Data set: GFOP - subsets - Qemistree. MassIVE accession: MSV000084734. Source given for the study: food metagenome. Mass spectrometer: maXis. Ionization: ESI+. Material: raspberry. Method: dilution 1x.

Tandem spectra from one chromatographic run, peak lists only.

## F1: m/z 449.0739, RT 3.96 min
m/z (Th),Int.
317.030,1000
287.056,353
318.033,227
302.006,104
288.058,45
285.006,32
147.046,19
121.029,19
107.050,18
161.057,18
257.014,18
149.056,17
120.082,17
151.072,16
289.069,16
129.104,16
287.008,16
319.032,15
137.059,15
163.041,13
189.090,12
303.025,12

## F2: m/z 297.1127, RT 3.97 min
m/z (Th),Int.
107.049,1000
121.027,203
108.052,111
145.066,82
122.034,50
223.076,48
137.065,36
105.037,35
133.064,35
239.109,32
267.098,30
223.111,30

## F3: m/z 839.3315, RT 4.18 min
m/z (Th),Int.
627.244,1000
474.167,421
628.250,334
659.271,320
325.118,224
357.145,224
789.295,195
303.134,186
821.327,149
506.199,129
790.300,128
629.253,125
475.169,115
285.122,109
462.168,106
204.065,102
660.274,86
487.171,84
253.142,78
609.234,78
235.132,69
273.082,68

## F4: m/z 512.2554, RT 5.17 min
m/z (Th),Int.
335.096,1000
512.255,280
333.079,148
336.098,121
121.101,60
397.191,45
109.101,43
145.049,39
177.161,38
137.133,37
180.180,35
337.103,33
275.081,30
427.204,30
198.193,28
133.049,23
245.062,22

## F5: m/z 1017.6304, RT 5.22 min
m/z (Th),Int.
437.306,1000
455.317,918
481.296,605
453.301,535
391.299,516
435.293,391
409.310,357
456.320,295
187.149,294
419.295,288
438.309,287
499.307,285
201.164,255
483.311,242
471.308,237
473.329,207
454.305,200
235.134,195
451.287,191
482.298,181
392.303,145
203.180,130

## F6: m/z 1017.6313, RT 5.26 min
m/z (Th),Int.
455.317,1000
437.307,938
453.297,702
481.296,699
391.300,482
187.150,474
419.293,460
409.313,445
456.319,405
438.309,388
435.293,380
473.328,368
499.307,344
201.165,339
235.134,284
392.305,275
483.302,256
454.307,230
482.295,213
451.286,201
407.300,186
471.311,178

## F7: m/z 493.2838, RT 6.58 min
m/z (Th),Int.
184.074,1000
104.107,225
177.053,145
125.000,66
476.307,52
185.074,51
145.029,44
267.151,38
120.082,37
247.144,35
258.110,34
186.076,31

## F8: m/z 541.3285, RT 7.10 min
m/z (Th),Int.
146.983,1000
485.264,822
339.290,689
539.318,482
86.095,154
340.295,153
486.263,136
240.103,79
475.215,59
135.116,58
184.074,55
361.271,50

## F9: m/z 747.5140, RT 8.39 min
m/z (Th),Int.
575.505,1000
576.509,415
745.475,176
577.511,98
313.276,69
337.272,58
184.071,50
239.239,46
621.489,35
263.234,35
467.253,35
148.997,30
109.097,29
137.130,26
161.133,23
123.115,23
95.085,21
319.257,21
135.117,20
443.253,19
81.070,19
576.419,18

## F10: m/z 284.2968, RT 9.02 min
m/z (Th),Int.
284.295,1000
201.054,358
135.044,111
143.050,97
202.058,82
115.057,52
171.046,38

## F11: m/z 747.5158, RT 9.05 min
m/z (Th),Int.
575.504,1000
576.507,355
745.478,262
148.998,81
239.238,77
603.535,68
577.510,68
313.274,66
621.483,58
263.236,55
184.074,47
337.278,38
467.257,32
95.084,29
489.238,28
123.118,25
135.116,23
600.505,23
604.539,23
163.149,22
601.513,21
151.149,17

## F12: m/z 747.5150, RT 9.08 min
m/z (Th),Int.
575.504,1000
576.507,538
745.477,361
263.236,108
313.275,88
577.513,84
603.535,83
337.274,79
604.541,75
95.086,69
184.075,67
148.997,53
621.488,47
489.235,46
467.252,45
123.117,41
239.234,33
622.492,27
109.103,26
600.513,25
601.517,24
338.281,23

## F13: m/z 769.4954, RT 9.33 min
m/z (Th),Int.
195.003,1000
184.074,294
769.500,242
575.503,238
597.492,91
576.510,89
577.512,56
629.555,48
196.006,39

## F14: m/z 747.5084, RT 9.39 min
m/z (Th),Int.
575.504,1000
745.477,922
576.506,394
603.533,348
604.537,238
148.998,212
747.498,196
621.489,184
184.073,145
337.275,125
467.257,118
313.277,113
577.509,97
263.236,94
239.240,86
599.501,76
601.523,70
170.980,66
301.213,64
622.492,61
489.229,56
95.084,53

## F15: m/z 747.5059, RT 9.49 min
m/z (Th),Int.
575.505,1000
745.478,979
576.505,509
603.535,375
604.539,254
148.997,238
621.488,146
184.073,141
467.254,133
601.516,133
263.236,97
577.510,96
337.272,91
301.213,85
599.506,84
465.237,83
489.236,75
622.490,74
313.272,66
605.551,64
602.520,56
623.513,52

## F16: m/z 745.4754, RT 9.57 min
m/z (Th),Int.
745.475,1000
575.506,758
603.533,482
599.503,348
601.522,304
148.997,252
576.503,241
600.505,172
602.524,133
184.074,132
621.486,128
467.253,111
604.542,106
489.235,96
622.489,96
263.240,92
337.275,71
577.509,67
109.101,65
313.276,63
170.981,62
123.114,60

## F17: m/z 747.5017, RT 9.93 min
m/z (Th),Int.
745.476,1000
148.998,457
575.505,430
747.492,354
621.486,225
601.519,207
184.073,191
576.509,183
603.535,179
467.259,162
622.490,105
623.502,101
117.093,97
599.502,80
605.546,79
602.519,75
621.426,68
465.237,68
624.508,67
313.271,66
175.133,65
600.502,65

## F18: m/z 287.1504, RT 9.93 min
m/z (Th),Int.
201.056,1000
135.044,573
115.055,222
143.048,218
202.056,197
171.044,166
228.894,142
173.058,138
112.078,76
151.098,69
212.876,54
210.885,52
159.043,51
192.878,50
246.911,50
138.094,48

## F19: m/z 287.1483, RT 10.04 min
m/z (Th),Int.
201.055,1000
135.044,458
143.049,243
115.054,205
171.044,195
202.058,147
117.069,76
173.060,71
138.091,58
228.899,56
115.960,52
230.899,45
150.091,43
203.069,41

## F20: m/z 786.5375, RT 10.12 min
m/z (Th),Int.
184.074,1000
786.540,482
575.505,114
599.501,92
185.074,77
603.534,65
657.584,63
601.519,49
600.509,36
389.255,31
602.525,31
576.511,30
604.538,29
658.592,28
505.335,27
563.371,24
621.418,24
339.163,23
447.296,22
679.453,22
183.042,20
331.213,20

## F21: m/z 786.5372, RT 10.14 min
m/z (Th),Int.
184.073,1000
786.539,475
575.507,111
599.506,69
185.078,66
603.536,60
576.502,47
600.503,46
601.515,45
657.579,33
604.544,27
505.341,24
602.526,22
783.573,21
389.255,20
658.587,20
125.003,19
183.046,18
447.295,18
679.448,16
337.167,14
186.125,14

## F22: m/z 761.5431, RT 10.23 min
m/z (Th),Int.
575.505,1000
184.074,676
576.506,358
577.509,72
313.277,49
263.237,46
339.162,43
185.076,40
758.570,35
239.239,34
183.044,33
759.578,29
337.274,26
123.117,20
245.224,20
95.086,20
337.163,19
338.169,19
125.001,17
109.099,15
578.512,15
81.068,15

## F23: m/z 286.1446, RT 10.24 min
m/z (Th),Int.
201.054,1000
135.043,480
171.044,222
115.054,218
143.051,199
286.142,178
202.059,155
173.060,77
159.044,69
228.894,68
136.048,59
151.099,56
256.887,55
116.973,53
246.907,53
233.903,48
144.052,48
230.885,42
238.881,39
201.016,39
210.880,38
138.093,36

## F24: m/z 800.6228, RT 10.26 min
m/z (Th),Int.
659.597,1000
660.601,572
661.602,139
745.481,91
306.280,68
263.238,55
184.071,46
101.069,40
337.277,38
397.366,38
109.101,36
123.117,35
137.133,30
657.583,29
245.227,28
323.334,27
658.598,22
575.514,19

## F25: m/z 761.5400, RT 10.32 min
m/z (Th),Int.
575.505,1000
184.073,447
576.507,338
577.510,111
183.044,44
313.276,42
758.573,39
263.236,39
339.164,32
337.276,27
123.116,26
337.166,22
185.075,22
759.585,21
109.100,18
151.150,17
239.241,16
137.131,14
338.166,14
241.055,14
155.011,13
421.264,12

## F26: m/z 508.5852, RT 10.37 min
m/z (Th),Int.
508.582,1000
506.568,104
203.049,48

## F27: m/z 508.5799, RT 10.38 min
m/z (Th),Int.
508.582,1000
506.564,111
203.055,50
256.299,49

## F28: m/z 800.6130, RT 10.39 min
m/z (Th),Int.
659.597,1000
660.602,421
661.606,127
745.485,65
101.070,55
746.480,50
306.282,49
175.134,38
117.091,35
109.100,34
123.117,32
263.237,29
657.587,29
575.498,27
389.251,25
163.148,24
95.085,24
397.366,24
662.602,24
104.069,23
108.083,23

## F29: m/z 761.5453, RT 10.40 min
m/z (Th),Int.
575.504,1000
184.073,416
576.508,390
577.511,61
313.276,56
183.042,52
239.238,47
758.576,37
339.166,33
185.076,31
109.101,29
263.238,26
337.163,26
337.270,24
338.171,22
578.511,18
245.225,15
575.382,15
759.565,14
121.102,14
161.131,14
81.070,13

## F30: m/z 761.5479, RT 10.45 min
m/z (Th),Int.
575.505,1000
576.507,359
184.074,331
577.511,86
183.041,59
239.239,55
263.235,47
313.277,40
339.168,34
758.569,29
337.272,27
578.515,24
575.393,21
185.078,21
123.117,18
337.168,16
759.574,13
340.165,13
81.070,13
421.271,12
137.130,11

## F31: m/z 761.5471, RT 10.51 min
m/z (Th),Int.
575.504,1000
576.507,419
184.073,260
183.042,88
577.512,79
313.276,73
263.238,59
239.238,42
339.160,38
123.119,29
337.270,29
137.131,24
758.559,20
319.266,19
95.087,18
109.099,17
759.575,16
578.516,16
337.164,13
421.278,12
151.147,12
201.056,12

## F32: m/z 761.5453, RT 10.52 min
m/z (Th),Int.
575.504,1000
576.507,365
184.073,229
577.510,82
183.045,52
263.237,44
337.275,38
239.240,35
313.273,31
339.168,27
109.102,22
338.169,22
337.167,20
578.510,18
575.379,18
758.571,17
421.270,17
240.240,16
759.576,15
245.230,14
340.164,14
185.078,12

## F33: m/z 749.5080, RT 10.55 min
m/z (Th),Int.
148.997,1000
749.504,511
747.495,452
575.504,430
623.503,319
621.483,300
746.477,274
576.509,208
601.518,177
624.506,139
467.253,131
622.492,128
599.502,107
167.008,85
263.238,75
602.521,72
577.510,70
603.523,56
745.478,51
600.514,48
625.516,44
469.277,42

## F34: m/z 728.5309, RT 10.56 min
m/z (Th),Int.
601.518,1000
599.502,668
725.500,364
602.524,325
148.997,285
600.507,266
337.274,142
263.237,127
577.510,107
603.528,106
183.041,97
339.291,89
726.499,78
598.486,65
95.085,63
265.257,53
109.103,51
137.133,48
123.118,43
150.001,41
576.503,39
81.070,39

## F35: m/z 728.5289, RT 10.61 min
m/z (Th),Int.
601.520,1000
599.501,617
602.522,327
725.501,303
148.997,268
600.506,243
263.238,141
337.274,97
183.042,91
339.291,90
577.513,89
603.524,87
265.250,67
726.496,52
135.117,50
109.102,46
121.102,46
245.228,41
598.489,40
95.085,40
576.510,39
81.069,34

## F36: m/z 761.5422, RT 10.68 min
m/z (Th),Int.
575.504,1000
576.508,410
184.073,126
577.508,103
183.042,53
263.237,46
313.274,43
239.236,41
339.165,41
337.274,30
338.172,27
109.101,24
337.161,19
575.368,19
123.116,17
201.054,16
163.147,15
95.085,15
240.242,14
81.070,13
314.273,13
245.230,13

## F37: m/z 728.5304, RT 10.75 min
m/z (Th),Int.
601.520,1000
599.500,541
602.523,377
148.997,319
725.499,287
600.504,219
183.042,120
337.274,120
603.530,108
577.512,105
263.235,93
339.291,69
598.490,68
726.505,63
265.254,63
123.118,56
95.085,48
109.101,45
264.244,41
121.102,40
150.003,39
151.147,35

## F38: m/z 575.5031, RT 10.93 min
m/z (Th),Int.
575.503,1000
81.070,150
95.086,146
263.237,133
109.100,131
137.131,116
239.235,96
264.240,90
85.102,90
123.119,75
97.100,62
175.150,59
149.134,54
83.076,49
245.227,49
165.165,41

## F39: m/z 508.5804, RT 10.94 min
m/z (Th),Int.
508.583,1000
506.578,65
506.529,41
256.306,33

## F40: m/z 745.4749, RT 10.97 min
m/z (Th),Int.
745.478,1000
148.998,471
601.520,385
575.502,268
599.504,193
623.499,180
621.485,136
602.521,127
467.255,112
600.508,100
576.506,98
489.230,71
624.507,66
263.238,63
622.485,61
325.212,57
301.214,55
183.041,53
167.007,51
337.272,49
619.469,48
468.258,45

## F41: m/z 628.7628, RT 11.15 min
m/z (Th),Int.
628.760,1000
371.245,68
583.376,62
389.255,50
203.055,44
447.290,44

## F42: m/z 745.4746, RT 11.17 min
m/z (Th),Int.
745.476,1000
148.998,284
601.518,192
575.505,123
623.503,109
621.485,108
467.252,101
489.237,95
599.502,87
301.210,73
602.523,63
325.211,54
170.981,50
576.506,50
624.505,49
465.234,43
443.256,39
600.504,37
490.238,36
263.240,25
468.257,25
183.044,25

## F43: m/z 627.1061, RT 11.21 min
m/z (Th),Int.
624.034,1000
621.420,464
563.377,420
438.286,391
447.294,386
505.324,384
389.258,377
409.271,327
525.346,243
623.044,232
542.017,182
624.376,177
625.034,177
157.103,175

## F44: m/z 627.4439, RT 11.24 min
m/z (Th),Int.
624.039,1000
563.373,440
505.331,400
438.293,370
467.312,353
389.250,337
447.292,330
117.094,292
621.419,280
542.007,250
380.246,218
371.237,208

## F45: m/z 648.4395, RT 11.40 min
m/z (Th),Int.
648.443,1000
447.296,66
621.426,64
409.770,51
409.265,49
438.290,44
467.307,43
389.251,42
380.246,39
525.352,37
505.337,36
496.335,32
448.294,30

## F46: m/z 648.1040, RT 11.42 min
m/z (Th),Int.
648.106,1000
389.253,70
621.413,61
409.268,50
157.103,42
505.349,40
467.303,40
563.371,39
203.054,37
458.307,36
337.099,32
409.774,31
380.242,31
645.501,31
525.349,29
447.290,28
467.826,28
632.427,27
510.828,27
554.365,26
365.105,25
215.127,25

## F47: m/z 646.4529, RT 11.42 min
m/z (Th),Int.
438.289,1000
438.792,944
467.304,938
409.270,865
215.148,753
389.253,747
447.299,736
621.407,736
157.107,725
186.125,697
563.371,691
505.329,562
380.255,556
497.341,522
380.729,517
99.083,438
365.123,433

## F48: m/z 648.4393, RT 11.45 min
m/z (Th),Int.
648.440,1000
380.245,61
117.091,53
438.291,52
409.268,47
447.295,44
563.381,41
496.330,37
621.429,36
591.362,33
313.192,31
505.337,31
632.426,29
525.850,28
233.173,26
394.251,24
622.413,23
331.210,22
99.081,21
186.128,21
429.290,21
452.296,21

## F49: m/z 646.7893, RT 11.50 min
m/z (Th),Int.
447.294,1000
389.249,826
467.314,563
563.373,530
621.418,525
505.334,521
186.123,487
409.272,483
117.092,415
448.301,415
591.373,411
438.797,403
200.120,394
417.243,394
175.135,385
365.097,381
99.082,377
539.338,352
233.176,347
337.105,326
533.325,326

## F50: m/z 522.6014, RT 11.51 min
m/z (Th),Int.
522.600,1000
520.583,296

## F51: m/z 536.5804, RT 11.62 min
m/z (Th),Int.
536.578,1000
203.054,107
284.295,67
282.280,40
336.800,29
366.112,23
381.804,23
281.267,22

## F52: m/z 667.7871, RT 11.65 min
m/z (Th),Int.
667.786,1000
496.327,74
447.298,74
417.244,58
533.334,58
380.245,54
621.432,54
394.243,53
351.224,52
563.364,42
475.299,39

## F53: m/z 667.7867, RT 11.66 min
m/z (Th),Int.
667.790,1000
389.251,50
651.434,49
380.250,48
438.791,40
447.293,39
525.356,37
651.778,35
417.249,35
475.299,34
591.367,33
481.303,33
510.827,33
533.334,32
652.109,32
157.120,32
331.224,31
351.229,30
423.260,30
563.372,28
409.262,28
496.838,27

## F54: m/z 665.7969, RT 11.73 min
m/z (Th),Int.
496.339,1000
621.425,994
447.295,924
505.333,918
389.257,907
467.316,837
157.123,768
409.271,738
591.372,604
380.749,599
622.426,599
568.371,582
510.564,576
365.106,564
510.341,564
525.852,558
380.246,541
313.199,535
651.781,506
175.134,459
603.413,459
583.394,453

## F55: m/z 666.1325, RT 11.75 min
m/z (Th),Int.
380.247,1000
438.792,953
389.263,916
438.285,895
447.292,779
505.332,689
621.418,579
467.311,574
525.857,568
503.326,495
564.368,463
115.076,416
365.106,416
175.132,400

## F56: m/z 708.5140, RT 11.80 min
m/z (Th),Int.
551.329,1000
607.393,989
663.456,852
495.268,668
664.460,567
552.331,477
608.399,411
496.268,265
439.205,106
609.405,99
665.458,95
553.336,56
705.812,53
663.373,49
686.117,49
706.137,48
203.054,44
383.143,44
664.386,44
440.206,44
365.104,40

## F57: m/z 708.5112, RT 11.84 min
m/z (Th),Int.
551.330,1000
607.392,879
663.459,680
495.268,632
608.393,385
552.337,381
664.461,323
496.271,153
439.202,109
609.391,78
495.221,71
365.106,68
686.124,67
706.147,60
705.456,53
663.376,45
706.478,41

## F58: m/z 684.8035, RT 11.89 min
m/z (Th),Int.
671.117,1000
539.354,695
671.452,541
423.263,452
417.240,410
394.247,367
670.784,338
452.281,318
475.282,305
360.214,298
533.331,298

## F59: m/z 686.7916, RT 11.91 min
m/z (Th),Int.
686.793,1000
671.114,118
394.241,83
671.447,80
568.363,79
423.263,73
200.122,72
452.288,68
481.302,63
539.344,60
475.284,55
439.295,48
591.378,48
533.341,47
545.370,46
87.043,45
510.831,45
684.440,44
670.775,41
365.724,40
525.362,40

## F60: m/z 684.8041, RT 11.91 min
m/z (Th),Int.
671.121,1000
452.292,905
670.781,898
475.292,858
591.367,824
533.327,811
671.765,743
510.332,729
417.243,709
649.411,703
359.197,683
447.306,669
568.872,567
443.774,554
423.767,534
568.366,527
423.262,521

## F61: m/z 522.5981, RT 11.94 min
m/z (Th),Int.
522.598,1000
520.584,335

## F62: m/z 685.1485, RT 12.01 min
m/z (Th),Int.
438.290,1000
117.092,889
679.463,870
452.282,799
621.419,779
671.116,753
175.132,610
563.378,545
467.304,526
505.338,507
525.842,493

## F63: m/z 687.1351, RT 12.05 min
m/z (Th),Int.
687.137,1000
685.439,104
409.270,60
467.308,48
389.253,47
679.471,41
438.283,39
175.135,37
380.249,30
554.367,30
467.821,29
117.091,28
365.104,28
505.347,28
496.839,25
671.109,24
475.284,24
622.417,22
